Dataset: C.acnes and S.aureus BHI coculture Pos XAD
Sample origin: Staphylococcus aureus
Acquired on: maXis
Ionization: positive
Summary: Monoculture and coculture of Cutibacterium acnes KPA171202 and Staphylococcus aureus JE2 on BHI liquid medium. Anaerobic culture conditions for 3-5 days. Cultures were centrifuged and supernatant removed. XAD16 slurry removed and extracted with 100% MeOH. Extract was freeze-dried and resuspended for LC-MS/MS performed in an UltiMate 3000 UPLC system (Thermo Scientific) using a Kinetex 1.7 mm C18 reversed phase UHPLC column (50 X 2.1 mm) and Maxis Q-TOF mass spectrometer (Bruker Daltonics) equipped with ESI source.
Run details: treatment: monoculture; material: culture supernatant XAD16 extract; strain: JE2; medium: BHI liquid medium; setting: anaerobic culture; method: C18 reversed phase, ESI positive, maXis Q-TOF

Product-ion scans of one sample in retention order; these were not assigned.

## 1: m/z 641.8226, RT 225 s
- Intense: 314.1707
- Moderate: 217.1186, 315.1739, 269.1060, 397.1650, 641.8234
- Faint: 380.1720, 363.1771, 485.2375, 573.3160, 235.1184, 471.2409, 485.7414, 631.2781

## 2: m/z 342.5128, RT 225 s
- Intense: 244.1658, 129.1039
- Moderate: 147.1139, 217.1345, 95.0629, 122.0738, 278.1604, 226.1544, 120.0819, 130.0878, 110.0727, 143.1180, 245.1297, 286.1401

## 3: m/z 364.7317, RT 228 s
- Intense: 129.1037, 272.1360, 136.0779
- Moderate: 197.1650, 315.1770, 242.1870, 141.1046, 268.1748, 199.1090, 227.1043, 199.1809, 110.0739, 327.2756, 310.1769

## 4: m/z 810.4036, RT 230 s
- Intense: 640.2936, 470.2245, 810.4036
- Moderate: 641.2960, 567.2938, 171.0775, 244.1302, 610.3219, 471.2258, 373.1731, 438.1987, 292.1282, 268.1297, 188.0713

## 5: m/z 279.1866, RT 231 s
- Intense: 129.1038, 116.0718
- Moderate: 170.0613, 230.1502, 110.0736, 120.0812, 256.1652, 212.1407, 136.0775, 210.1622, 195.1129, 159.0928, 183.1475
- Faint: 130.0662

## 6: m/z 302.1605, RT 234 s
- Intense: 197.1292, 244.1290, 233.1286, 136.0768, 169.1350, 227.1031
- Moderate: 130.0513, 261.1240, 147.0770, 129.1043, 234.1308, 110.0727, 115.0880, 120.0819

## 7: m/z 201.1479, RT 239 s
- Intense: 175.1193
- Moderate: 112.0883, 194.1173, 185.1034, 183.1508, 140.0858, 166.1219
- Faint: 158.0954, 130.0992, 115.0875, 98.0635, 176.1264, 182.1682, 120.0836

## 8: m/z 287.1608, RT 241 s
- Intense: 214.1302
- Moderate: 116.0724, 186.1351, 129.1035, 169.1090, 197.1034, 112.0887, 155.0826, 215.1323
- Faint: 120.0821, 127.0879, 157.1082, 217.1338, 154.0986

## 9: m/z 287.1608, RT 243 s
- Intense: 214.1302
- Moderate: 116.0723, 186.1351, 169.1089, 129.1037, 197.1038, 112.0890, 155.0823, 215.1319, 120.0823
- Faint: 217.1345, 157.1078, 127.0875, 154.0987

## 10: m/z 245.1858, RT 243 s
- Intense: 197.0926
- Moderate: 120.0828, 141.0679, 198.0967
- Faint: 130.0673, 170.0594, 129.1047, 132.1028, 112.0888, 175.1210, 169.0937, 159.0951, 151.0504, 173.1299

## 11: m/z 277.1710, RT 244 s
- Intense: 211.1444, 183.1497, 244.1292
- Moderate: 169.1345, 227.1033, 130.0515, 147.0774, 197.1292, 212.1474
- Faint: 184.1527, 264.2058, 115.0876, 245.1325, 129.1043

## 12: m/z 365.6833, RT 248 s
- Intense: 136.0775, 129.1033, 120.0828, 244.1668, 207.1154, 167.0842, 110.0728, 156.0782
- Moderate: 217.1358, 229.1555, 221.1287, 183.1482, 226.1537, 173.1287

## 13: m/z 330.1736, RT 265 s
- Intense: 245.1148, 217.1336
- Moderate: 171.1136, 120.0824, 268.1653, 143.1192, 169.0988, 141.1032, 227.1035, 246.1187, 218.1381, 148.0619
- Faint: 130.0515, 169.1333

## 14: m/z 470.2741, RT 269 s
- Intense: 116.0726, 225.1238, 197.1293, 227.1396
- Moderate: 243.1342, 155.0825, 247.1116, 313.6910, 169.1345, 410.2517, 229.1540, 240.1577, 143.1192, 226.1233

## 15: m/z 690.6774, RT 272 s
- Intense: 428.2137
- Moderate: 331.1611, 426.7524, 323.1718, 429.2157, 235.1445, 608.3766, 341.1816, 263.1390, 427.2536, 245.1290, 120.0825, 673.3433, 226.1195

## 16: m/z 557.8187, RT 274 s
- Intense: 136.0770, 217.1337, 235.1442, 337.2229, 365.2175, 244.1659, 245.1287
- Moderate: 263.1391, 229.1551, 183.1499, 252.1347, 155.0830, 236.1475, 218.1376

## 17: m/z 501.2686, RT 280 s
- Intense: 229.1540, 215.1393
- Moderate: 136.0769, 169.1342, 155.0824, 197.1285, 226.1196, 292.1289, 340.1601, 230.1149, 249.1601, 181.0983, 173.1288, 272.1603

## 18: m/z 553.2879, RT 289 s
- Intense: 230.1141, 116.0728
- Moderate: 233.1293, 136.0771, 337.2232, 261.1236, 365.2176, 229.1547, 183.1497, 245.1287, 235.1441, 217.1341, 231.1169, 243.1091

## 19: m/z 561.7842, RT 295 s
- Intense: 230.1138, 235.1440, 136.0770, 217.1336
- Moderate: 337.2227, 365.2174, 245.1258, 263.1388, 229.1535, 213.0880, 159.0923, 183.1490, 231.1150, 244.1041

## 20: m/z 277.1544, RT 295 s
- Intense: 136.0767, 204.1380, 107.0510
- Moderate: 119.0512, 171.1128
- Faint: 205.1423, 121.0659, 249.1613, 137.0804, 114.0426, 113.0385, 148.0764, 277.1516, 114.0937

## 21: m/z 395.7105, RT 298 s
- Intense: 136.0774, 245.1289, 217.1333, 229.1546, 261.1231, 233.1293, 155.0829
- Moderate: 120.0821, 302.1481, 218.1357, 318.1440, 290.1507, 246.1293, 371.2077

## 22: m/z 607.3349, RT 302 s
- Intense: 230.1137
- Moderate: 337.2223, 365.2179, 213.1597, 213.0872, 231.1163, 185.1650
- Faint: 183.1498, 136.0764, 594.3242, 217.1333, 245.1283, 155.0821, 399.2018

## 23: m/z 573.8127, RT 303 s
- Intense: 474.7440, 475.2452, 171.1499
- Moderate: 344.1811, 426.2166, 227.1028, 199.1444, 475.7469, 455.2650, 199.1079, 426.7185, 342.1813
- Faint: 425.2113, 472.2909

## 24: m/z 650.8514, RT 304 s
- Intense: 230.1139
- Moderate: 201.1242, 300.1911, 337.2236, 365.2177, 594.3253
- Faint: 231.1166, 173.1299, 609.3389, 213.0878, 183.1498, 366.2216, 252.1351, 338.2256

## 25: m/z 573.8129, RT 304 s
- Intense: 474.7435, 171.1503, 344.1819, 475.2456, 227.1029, 199.1445
- Moderate: 199.1083, 426.2176, 455.2636, 342.1804, 215.1394, 245.1274, 217.1338, 426.7181

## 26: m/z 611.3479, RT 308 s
- Intense: 245.1133
- Moderate: 296.1965, 583.3234, 197.1293, 246.1164, 455.2639
- Faint: 342.1804, 395.2649, 169.1346, 584.3264, 492.3164, 427.2702, 355.1613, 472.2915

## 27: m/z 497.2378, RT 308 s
- Intense: 116.0722, 358.1350, 136.0772
- Moderate: 230.0779, 233.1290, 183.1490, 247.1030, 261.1225, 266.1130, 351.2017, 185.0565, 460.1798, 279.1341, 443.1549

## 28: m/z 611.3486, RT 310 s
- Intense: 245.1135
- Moderate: 296.1966, 583.3229, 197.1288, 246.1164, 455.2642, 342.1806
- Faint: 395.2647, 169.1346, 584.3279, 229.1551, 492.3180, 427.2688, 472.2914

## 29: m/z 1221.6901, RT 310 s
- Intense: 827.4336, 1221.6910, 828.4354, 583.3229
- Moderate: 926.4979, 977.5767, 927.5004, 245.1137, 829.4359, 978.5897, 296.1944, 849.5286, 880.5312, 455.2657

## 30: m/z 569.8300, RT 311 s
- Intense: 245.1152, 227.1043, 358.1986, 455.2640, 342.1805, 171.1519, 199.1080
- Moderate: 213.1596, 199.1460, 229.1541, 472.2902, 243.1331, 244.1299, 427.2696

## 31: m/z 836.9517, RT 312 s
- Intense: 344.1814, 725.4197, 230.1137
- Moderate: 331.1606, 726.4227, 583.3229, 707.4111, 227.1032, 626.3486, 345.1854, 296.1960, 708.4081
- Faint: 836.9510, 395.2623

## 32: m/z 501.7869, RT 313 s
- Intense: 229.1550, 185.1655
- Moderate: 383.2281, 217.1340, 213.1600, 136.0770, 245.1286, 286.1762, 155.0832, 399.2017, 230.1579, 261.1238
- Faint: 233.1288, 384.2327

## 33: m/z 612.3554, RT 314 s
- Intense: 199.1449, 344.1816, 227.1027, 245.1151, 583.3242
- Moderate: 171.1501, 455.2663, 199.1086, 342.1812, 584.3264, 229.1553, 197.1281, 229.1176, 298.2116

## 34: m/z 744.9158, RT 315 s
- Intense: 229.1548, 437.2022
- Moderate: 409.2073, 169.1344, 338.1339, 550.2865, 438.2059, 624.8781, 686.3973, 625.3774, 230.1577, 197.1291, 607.3079
- Faint: 410.2107

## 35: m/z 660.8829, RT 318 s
- Intense: 344.1806, 227.1030
- Moderate: 296.1963, 583.3231, 199.1082, 197.1292, 345.1833, 395.2634, 455.2639, 229.1185, 342.1797, 584.3278
- Faint: 247.1290, 169.1339

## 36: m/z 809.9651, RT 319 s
- Intense: 360.1909
- Moderate: 361.1945, 263.1381
- Faint: 459.2574, 245.1136, 638.3502, 200.1414, 264.1419, 228.1355, 362.1968, 197.1286, 308.1960, 460.2651, 639.3496

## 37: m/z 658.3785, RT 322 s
- Intense: 245.1137
- Moderate: 332.1451, 583.3248, 342.1806, 455.2652, 246.1171, 584.3253
- Faint: 472.2892, 227.1037, 427.2672, 555.3308, 333.1472, 185.0926, 211.1457

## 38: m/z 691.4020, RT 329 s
- Intense: 344.1823, 215.1391, 583.3244, 272.1600, 227.1016, 478.2670
- Moderate: 584.3264, 199.1080, 393.2485, 455.2638, 342.1811, 421.2444, 385.2448, 345.1864

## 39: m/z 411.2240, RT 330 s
- Intense: 169.1346, 215.1393, 197.1287
- Moderate: 367.2331, 195.0767, 213.0876, 167.0835, 155.0824, 338.1346, 272.1613, 241.0818, 127.0877, 409.2066
- Faint: 254.1508

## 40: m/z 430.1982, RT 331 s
- Intense: 197.1288
- Moderate: 120.0825, 380.6599, 381.1648, 430.1985, 215.1404, 225.1228, 229.1513, 244.1315, 374.2219, 205.0798, 316.1423, 223.1097, 261.1380

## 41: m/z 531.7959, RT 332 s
- Intense: 215.1397
- Moderate: 229.1547, 183.1138, 169.1344, 272.1609, 216.1434, 409.2435
- Faint: 197.1298, 308.1969, 426.2664, 183.1496, 391.2334, 275.1740, 195.1133

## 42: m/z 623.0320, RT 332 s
- Intense: 540.0049, 623.0329, 477.9878
- Moderate: 558.0182, 393.9706, 475.9930, 455.9868, 415.9712, 413.9768, 541.0089, 331.9529
- Faint: 457.9823, 289.9406, 229.1538

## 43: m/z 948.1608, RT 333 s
- Intense: 344.1807, 274.0924
- Moderate: 583.3217, 383.2285, 204.0874, 292.1004, 926.4997, 495.1824, 227.1053, 345.1819, 245.1120, 627.3480, 366.1367, 584.3338

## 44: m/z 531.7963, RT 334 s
- Intense: 215.1401
- Moderate: 229.1553, 183.1136, 409.2457, 216.1431, 308.1971
- Faint: 183.1508, 169.1358, 272.1600, 426.2676, 211.1437, 391.2339, 316.1884, 275.1750

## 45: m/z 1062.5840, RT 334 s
- Intense: 638.3520, 852.4843, 853.4879
- Moderate: 537.3012, 848.4496, 215.1395, 639.3509, 519.2931, 409.2458, 245.1169, 308.1985, 610.3571, 620.3410, 230.1122

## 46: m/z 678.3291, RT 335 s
- Intense: 229.1543
- Moderate: 440.2487, 534.2204, 199.0717, 212.1047, 244.1302, 270.1076, 647.3035, 230.1591
- Faint: 535.2226, 167.0829, 185.0923, 436.1837, 516.2108

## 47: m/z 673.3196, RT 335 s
- Intense: 244.1293
- Moderate: 267.1336, 147.0786, 245.1314
- Faint: 227.1051, 268.1376, 226.1197, 229.1541, 233.1300, 430.1984, 120.0842, 228.1022, 199.1110, 142.0903

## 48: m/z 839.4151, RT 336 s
- Intense: 284.1235, 397.2079, 643.3304
- Moderate: 369.2136, 496.2767, 245.1136, 644.3347, 398.2110, 285.1278, 155.0824, 256.1292, 480.2078
- Faint: 247.1282, 468.2834

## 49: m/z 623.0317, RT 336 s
- Intense: 623.0323, 540.0065, 477.9883
- Moderate: 558.0176, 475.9923, 455.9871, 393.9690, 413.9761
- Faint: 541.0074, 331.9529, 415.9744, 457.9843, 351.9587, 559.0240

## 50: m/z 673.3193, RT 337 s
- Intense: 244.1291
- Moderate: 267.1340, 147.0781, 245.1318
- Faint: 227.1033, 268.1374, 229.1565, 226.1194, 233.1313, 183.1499, 228.1053, 130.0551, 246.1337, 120.0844

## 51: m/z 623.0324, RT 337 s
- Intense: 623.0324, 540.0064, 477.9879
- Moderate: 558.0156, 393.9698, 475.9944, 455.9883, 413.9767, 415.9734, 331.9530, 541.0104
- Faint: 457.9806, 351.9617, 229.1549

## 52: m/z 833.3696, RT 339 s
- Intense: 260.1241, 411.1864
- Moderate: 340.1500, 383.1913, 261.1263, 412.1880, 136.0769
- Faint: 185.0917, 225.1243, 574.2495, 341.1532, 546.2581, 423.1845, 384.1942

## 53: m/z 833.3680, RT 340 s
- Intense: 260.1237, 411.1863
- Moderate: 340.1512, 383.1911, 261.1275, 136.0770, 185.0928
- Faint: 412.1918, 574.2495, 225.1252, 229.1560, 197.1286, 546.2531, 326.2083

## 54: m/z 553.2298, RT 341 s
- Intense: 229.1549
- Moderate: 166.0878, 230.1586, 183.1486, 231.1133, 120.0817, 277.1200, 209.0923, 551.3416, 181.0986
- Faint: 211.1432, 217.1336, 167.0860, 184.1517

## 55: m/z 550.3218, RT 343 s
- Intense: 229.1546
- Moderate: 245.1228, 183.1497, 227.1052, 230.1577
- Faint: 226.1168, 120.0830, 209.0895, 144.1034, 344.1821, 211.1437, 217.1340, 181.0962, 455.2649

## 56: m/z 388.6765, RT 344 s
- Intense: 203.1028, 197.1288, 136.0770, 340.1502, 225.1231
- Moderate: 204.1056
- Faint: 198.1307, 185.0928, 341.1526, 312.1561, 383.1916, 229.1190, 159.0773, 137.0813

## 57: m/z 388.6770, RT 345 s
- Intense: 203.1028, 197.1288, 136.0766, 340.1491, 225.1229
- Moderate: 185.0917
- Faint: 198.1332, 204.1059, 341.1526, 159.0769, 137.0807, 187.0716, 229.1194, 141.0675

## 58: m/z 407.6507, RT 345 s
- Intense: 197.1288
- Moderate: 364.1374, 204.1390, 407.6513, 342.1316, 198.1298, 225.1233, 238.0777, 293.1452, 107.0518, 136.0769
- Faint: 324.1263, 378.0944, 404.1099

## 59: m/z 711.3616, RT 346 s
- Intense: 428.2135
- Moderate: 331.1611, 429.2167, 323.1711, 698.3894, 673.3400, 599.3199, 229.1554, 617.3261
- Faint: 226.1188, 391.2324, 278.1503, 526.2664, 674.3388

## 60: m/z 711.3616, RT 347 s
- Intense: 428.2128
- Moderate: 331.1603, 323.1720, 229.1556, 673.3376, 429.2145, 698.3876, 599.3202
- Faint: 226.1184, 526.2684, 212.1408, 278.1499, 674.3399, 391.2346

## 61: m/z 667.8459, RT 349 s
- Intense: 341.1813, 244.1292
- Moderate: 342.1823, 245.1281
- Faint: 147.0765, 278.1498, 391.2341, 526.2667, 296.1606, 599.3207, 120.0829, 419.2271, 209.0906, 617.3293

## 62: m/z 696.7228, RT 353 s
- Intense: 245.1142
- Moderate: 583.3247, 342.1816, 229.1554, 217.1200, 201.1204
- Faint: 246.1187, 584.3281, 481.2601, 267.1358, 472.2895, 230.1154, 455.2672, 555.3265

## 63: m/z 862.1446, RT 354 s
- Intense: 245.1143
- Moderate: 583.3224, 290.1369, 229.1530, 411.1872, 274.0962, 340.1539, 246.1160, 291.1348, 827.4326, 244.1275, 859.5333, 638.3519
- Faint: 725.3831

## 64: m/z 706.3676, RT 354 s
- Intense: 230.1136
- Moderate: 411.2230, 383.2279, 337.2217, 365.2167, 231.1156, 594.3249, 609.3400, 574.2860
- Faint: 412.2268, 312.1546, 213.0865, 399.2022, 366.2188

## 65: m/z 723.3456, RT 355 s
- Intense: 229.1552
- Moderate: 440.2496, 212.1037, 439.2898, 534.2175, 360.1389, 289.1021, 230.1570, 647.3047
- Faint: 441.2536, 379.1984, 280.2026, 535.2169, 516.2137

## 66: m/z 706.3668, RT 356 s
- Intense: 230.1135
- Moderate: 411.2226, 383.2269, 365.2177, 337.2244, 594.3248, 609.3415, 312.1553, 574.2839
- Faint: 231.1161, 213.0863, 412.2259, 183.1487, 610.3425

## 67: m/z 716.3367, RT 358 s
- Intense: 229.1539, 440.2477
- Moderate: 212.1028, 275.0879, 230.1148, 534.2189, 346.1281, 230.1541, 217.1194, 245.1101, 647.2993, 439.2889, 411.2253, 267.1338

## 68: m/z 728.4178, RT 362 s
- Intense: 244.1285
- Moderate: 229.1521, 230.1129, 147.0776, 215.1417, 245.1332, 263.1396, 344.1790, 412.1824, 437.1967
- Faint: 200.1374, 197.1261, 360.1888, 338.1348

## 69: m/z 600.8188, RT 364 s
- Intense: 383.2286, 229.1550
- Moderate: 286.1751, 411.2228, 275.1139, 183.1496, 384.2301, 217.1337, 247.1184, 245.1297, 211.1441, 312.1529, 136.0763, 360.1935

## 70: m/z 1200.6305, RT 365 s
- Intense: 383.2285, 627.3500
- Moderate: 628.3536, 384.2324, 574.2877, 411.2221, 790.4142, 229.1552
- Faint: 399.2007, 791.4130, 575.2901, 818.4112, 629.3609, 408.1917

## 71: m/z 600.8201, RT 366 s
- Intense: 383.2289, 229.1544
- Moderate: 411.2224, 247.1211, 286.1754, 183.1486, 360.1911, 384.2299, 312.1562, 245.1311, 275.1160, 211.1440, 217.1331, 136.0773

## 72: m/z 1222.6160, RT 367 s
- Intense: 1222.6238
- Moderate: 229.1525, 440.2428, 383.2260, 628.3578, 344.1790, 495.1870
- Faint: 670.3431, 627.3530, 245.1182, 384.2318, 217.1274, 274.0937, 657.2398

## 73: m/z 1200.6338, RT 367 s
- Intense: 383.2302, 627.3547
- Moderate: 384.2312, 574.2871, 628.3542, 411.2213, 790.4173, 229.1563
- Faint: 399.1997, 629.3655, 245.1333, 769.3539, 245.1110, 244.1336

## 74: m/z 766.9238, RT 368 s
- Intense: 344.1806, 508.2766, 409.2072, 583.3247
- Moderate: 607.3456, 381.2126, 509.2797, 227.1046, 480.2798, 584.3283, 310.1417, 345.1840, 410.2106, 169.1352

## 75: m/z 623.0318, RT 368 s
- Intense: 623.0320, 540.0065
- Moderate: 477.9891, 558.0194, 475.9946, 455.9877, 393.9695, 541.0079, 415.9735, 331.9536
- Faint: 413.9778, 351.9590, 353.9543, 289.9457

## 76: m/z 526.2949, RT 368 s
- Intense: 245.1140
- Moderate: 342.1818, 455.2681, 197.1661, 427.2673, 225.1582, 523.2514, 410.1674
- Faint: 195.1144, 456.2667, 120.0837, 524.2590, 343.1815, 159.0915

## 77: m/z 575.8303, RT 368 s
- Intense: 344.1838, 197.1644, 326.2052, 215.1411, 227.1008, 455.2626, 222.1244, 342.1814, 229.1171, 199.1095, 229.1544
- Moderate: 345.1846, 195.1157, 472.2818

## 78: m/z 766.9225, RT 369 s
- Intense: 344.1815, 508.2767, 409.2080, 583.3246
- Moderate: 607.3475, 227.1037, 381.2128, 509.2791, 584.3278, 480.2805, 310.1381, 345.1828, 410.2122, 169.1329

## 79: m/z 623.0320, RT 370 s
- Intense: 623.0322, 540.0059
- Moderate: 477.9898, 558.0168, 393.9691, 455.9868, 475.9933, 413.9762, 415.9716
- Faint: 541.0071, 331.9537, 457.9830, 351.9604, 478.9884

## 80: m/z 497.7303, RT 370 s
- Intense: 116.0717, 229.1549, 248.0873, 359.1201, 261.1247
- Moderate: 136.0775, 233.1307, 244.0925, 260.0903, 313.1158, 231.0608, 341.1035, 461.1733, 126.0551

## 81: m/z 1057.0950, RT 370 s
- Intense: 245.1139, 827.4323, 583.3207
- Moderate: 828.4344, 373.1675, 246.1171, 584.3233
- Faint: 342.1848, 638.3503, 254.1471, 355.1672, 455.2668, 1032.6079, 682.3877

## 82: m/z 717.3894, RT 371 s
- Intense: 245.1131, 508.2748
- Moderate: 583.3233, 409.2083, 381.2112, 246.1164, 584.3256, 480.2824, 607.3458, 509.2778, 169.1367, 342.1804, 455.2655
- Faint: 410.2095

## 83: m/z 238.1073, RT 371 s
- Intense: 120.0825
- Moderate: 103.0566, 121.0860
- Faint: 130.0675, 129.0707, 131.0875, 104.0553, 167.0912, 131.0679, 210.9209, 193.0974, 107.0384, 183.0643, 131.0475

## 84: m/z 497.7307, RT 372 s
- Intense: 116.0721, 233.1266, 359.1179
- Moderate: 136.0773, 244.0932, 120.0817, 261.1259, 279.1335, 229.1516, 230.0743, 231.0625, 147.0772, 248.0887, 341.1102

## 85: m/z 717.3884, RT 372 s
- Intense: 245.1134, 409.2075, 508.2766
- Moderate: 583.3230, 381.2121, 584.3251, 169.1334, 246.1169, 509.2783, 607.3452
- Faint: 310.1390, 455.2646, 480.2816, 342.1807

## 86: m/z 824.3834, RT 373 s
- Intense: 229.1553, 440.2495, 491.1762
- Moderate: 534.2230, 562.2192, 473.1640, 274.0927, 230.1578, 212.1031, 492.1787, 441.2514, 647.3007, 288.1183, 217.0826

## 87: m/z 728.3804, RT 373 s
- Intense: 229.1550, 245.1139, 409.2089
- Moderate: 410.2095, 508.2744, 583.3209, 381.2104, 607.3440, 274.0917, 244.1279, 197.1287, 310.1339, 292.1052, 584.3187

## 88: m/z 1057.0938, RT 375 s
- Intense: 245.1129, 827.4341
- Moderate: 583.3263, 828.4391, 246.1176, 373.1688
- Faint: 244.1322, 229.1537, 584.3147, 274.0916, 440.2545, 926.5005, 344.1756, 1033.6135

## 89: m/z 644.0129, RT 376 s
- Intense: 195.0765, 167.0815
- Moderate: 262.1040, 353.1582, 381.1532, 644.0098, 496.1786
- Faint: 354.1691, 147.0762, 642.2458, 229.1520, 641.2275, 245.0736, 185.0559

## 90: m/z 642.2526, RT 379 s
- Intense: 195.0762, 167.0824
- Moderate: 262.1017, 168.0863, 229.1563, 640.2764, 215.1432, 354.1589, 245.0819, 353.1638, 153.0655, 382.1726, 496.1877, 244.1295

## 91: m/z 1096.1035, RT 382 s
- Intense: 344.1804
- Moderate: 926.4988, 345.1830, 948.4793, 583.3276, 245.1145, 638.3586, 472.2386, 1032.6140, 848.4483, 949.4729
- Faint: 927.5140, 639.3406, 230.1131
